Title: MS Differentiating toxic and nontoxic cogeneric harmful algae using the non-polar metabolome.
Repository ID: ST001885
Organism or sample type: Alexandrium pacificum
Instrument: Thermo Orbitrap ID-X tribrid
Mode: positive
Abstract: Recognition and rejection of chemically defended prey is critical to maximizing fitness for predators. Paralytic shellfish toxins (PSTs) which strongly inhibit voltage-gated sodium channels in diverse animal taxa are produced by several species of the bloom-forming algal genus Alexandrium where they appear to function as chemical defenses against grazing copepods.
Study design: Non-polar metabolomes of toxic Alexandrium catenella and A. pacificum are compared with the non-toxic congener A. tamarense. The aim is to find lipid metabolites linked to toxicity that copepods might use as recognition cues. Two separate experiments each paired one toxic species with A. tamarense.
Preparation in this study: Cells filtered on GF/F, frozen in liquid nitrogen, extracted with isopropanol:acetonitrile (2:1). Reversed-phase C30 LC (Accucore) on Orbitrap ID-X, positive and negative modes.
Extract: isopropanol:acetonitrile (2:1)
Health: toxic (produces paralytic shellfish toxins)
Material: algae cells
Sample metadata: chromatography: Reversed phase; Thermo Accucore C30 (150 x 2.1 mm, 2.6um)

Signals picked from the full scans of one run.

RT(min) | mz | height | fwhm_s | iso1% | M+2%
1.97 | 414.321 | 4.8e6 | 3 | 24 | -
2.01 | 490.374 | 6.0e8 | 3 | 30 | 5
2.01 | 512.356 | 1.2e7 | 4 | 25 | 5
2.01 | 979.740 | 7.4e6 | 2 | 64 | 18
2.03 | 553.331 | 2.9e7 | 4 | 44 | 9
2.03 | 631.363 | 1.7e7 | 3 | 41 | 8
2.03 | 613.352 | 6.8e6 | 4 | 39 | -
2.04 | 504.389 | 3.2e7 | 3 | 29 | 4
2.05 | 648.389 | 1.0e7 | 5 | 44 | 10
2.05 | 360.362 | 4.5e6 | 3 | 28 | -
2.06 | 353.389 | 7.9e6 | 3 | 27 | 4
2.11 | 285.290 | 4.9e6 | 3 | 20 | -
2.14 | 856.557 | 7.1e6 | 3 | 59 | 19
2.15 | 425.266 | 3.2e7 | 3 | 26 | 3
2.15 | 403.284 | 6.9e6 | 3 | 29 | -
2.15 | 640.442 | 6.5e6 | 3 | 41 | -
2.16 | 648.389 | 3.2e7 | 3 | 45 | 10
2.16 | 553.331 | 2.8e7 | 3 | 42 | 7
2.16 | 613.352 | 1.6e7 | 3 | 42 | 10
2.16 | 653.345 | 1.2e7 | 3 | 45 | 33
2.16 | 420.311 | 1.1e7 | 4 | 31 | 4
2.16 | 631.363 | 8.0e6 | 3 | 42 | 12
2.17 | 676.421 | 1.8e7 | 3 | 41 | 10
2.17 | 718.468 | 6.0e6 | 3 | 42 | 10
2.18 | 654.332 | 1.1e7 | 3 | 35 | 7
2.18 | 724.410 | 7.3e6 | 3 | 40 | 9
2.18 | 682.363 | 6.2e6 | 3 | 39 | 9
2.18 | 598.453 | 5.9e6 | 3 | 31 | -
2.18 | 738.426 | 5.3e6 | 3 | 39 | 9
2.19 | 656.452 | 9.7e6 | 3 | 36 | 7
2.19 | 554.426 | 5.9e6 | 3 | 33 | -
2.21 | 311.258 | 4.8e6 | 3 | 20 | -
2.23 | 642.437 | 7.8e7 | 3 | 42 | 9
2.24 | 518.405 | 4.9e6 | 3 | - | -
2.26 | 884.588 | 9.7e6 | 3 | 54 | 17
2.27 | 870.573 | 3.3e7 | 3 | 54 | 16
2.27 | 388.394 | 4.9e6 | 3 | 34 | -
2.27 | 381.420 | 4.5e6 | 3 | 29 | -
2.32 | 518.405 | 6.0e7 | 3 | 31 | 4
2.32 | 540.387 | 6.8e6 | 2 | 36 | -
2.34 | 882.525 | 7.6e6 | 3 | 47 | 14
2.35 | 313.321 | 8.8e6 | 4 | 26 | -
2.37 | 896.625 | 3.6e7 | 3 | 58 | 15
2.37 | 901.580 | 2.9e7 | 4 | 56 | 14
2.37 | 924.656 | 1.3e7 | 3 | 60 | 16
2.37 | 381.420 | 9.5e6 | 3 | 28 | 4
2.40 | 898.604 | 1.9e7 | 3 | 54 | 19
2.41 | 691.529 | 2.7e7 | 3 | 42 | 9
2.41 | 709.540 | 1.8e7 | 3 | 45 | 9
2.41 | 686.574 | 1.1e7 | 3 | 40 | 10
2.41 | 704.584 | 9.6e6 | 3 | 40 | 9
2.41 | 690.533 | 6.8e6 | 3 | - | -
2.41 | 353.266 | 5.2e6 | 3 | 23 | -
2.42 | 674.463 | 4.8e6 | 3 | 64 | 18
2.43 | 800.552 | 2.0e7 | 3 | 45 | 12
2.43 | 822.534 | 7.9e6 | 3 | 44 | 12
2.48 | 676.478 | 4.8e6 | 4 | 43 | 11
2.52 | 409.329 | 6.5e6 | 3 | 23 | -
2.55 | 939.572 | 1.3e7 | 3 | 61 | 27
2.59 | 951.508 | 4.7e6 | 3 | 56 | -
2.60 | 946.552 | 3.3e7 | 3 | 56 | -
2.60 | 409.452 | 8.7e6 | 3 | 29 | 4
2.63 | 428.457 | 8.7e6 | 3 | 28 | 4
2.63 | 731.630 | 7.5e6 | 3 | 51 | -
2.63 | 843.558 | 4.3e6 | 4 | 51 | 12
2.64 | 341.353 | 1.1e8 | 3 | 23 | 2
2.64 | 681.698 | 2.3e7 | 2 | 42 | 9
2.64 | 789.635 | 1.0e7 | 3 | 43 | 12
2.65 | 363.335 | 6.5e6 | 3 | 19 | -
2.67 | 948.568 | 2.7e8 | 4 | 57 | 19
2.67 | 953.523 | 2.7e7 | 4 | 58 | 17
2.67 | 728.510 | 2.1e7 | 4 | 47 | 12
2.67 | 733.465 | 8.2e6 | 4 | 58 | 12
2.67 | 1879.102 | 6.5e6 | 3 | 114 | 69
2.68 | 778.477 | 5.9e6 | 4 | 47 | 11
2.68 | 368.425 | 4.7e6 | 3 | 26 | -
2.68 | 846.609 | 4.6e6 | 7 | 48 | 15
2.70 | 628.479 | 8.4e6 | 4 | 38 | 7
2.70 | 840.620 | 5.2e6 | 3 | 55 | 13
2.71 | 583.415 | 4.7e6 | 3 | 32 | 7
2.71 | 633.434 | 4.2e6 | 5 | 42 | 10
2.72 | 978.667 | 1.1e7 | 3 | 62 | 22
2.72 | 413.266 | 7.1e6 | 3 | 19 | -
2.72 | 436.342 | 5.6e6 | 3 | 31 | -
2.73 | 391.284 | 2.1e7 | 4 | 26 | 4
2.73 | 371.316 | 1.5e7 | 10 | 23 | 4
2.74 | 747.592 | 1.0e7 | 3 | 40 | 10
2.74 | 742.637 | 6.2e6 | 3 | 42 | 10
2.74 | 760.647 | 4.3e6 | 3 | 44 | 15
2.75 | 638.337 | 9.8e6 | 3 | 35 | 7
2.75 | 765.603 | 4.9e6 | 3 | 46 | 16
2.76 | 950.584 | 1.4e7 | 4 | 63 | 18
2.78 | 784.499 | 2.6e8 | 3 | 49 | 14
2.78 | 789.455 | 3.2e7 | 4 | 56 | 13
2.78 | 832.594 | 1.3e7 | 4 | 52 | 13
2.78 | 1550.966 | 7.7e6 | 3 | 102 | 54
2.79 | 974.584 | 2.2e7 | 3 | 54 | 19
2.79 | 816.599 | 1.3e7 | 4 | 49 | 14
2.79 | 814.583 | 8.8e6 | 3 | 55 | -
2.79 | 812.531 | 6.5e6 | 4 | 48 | 14
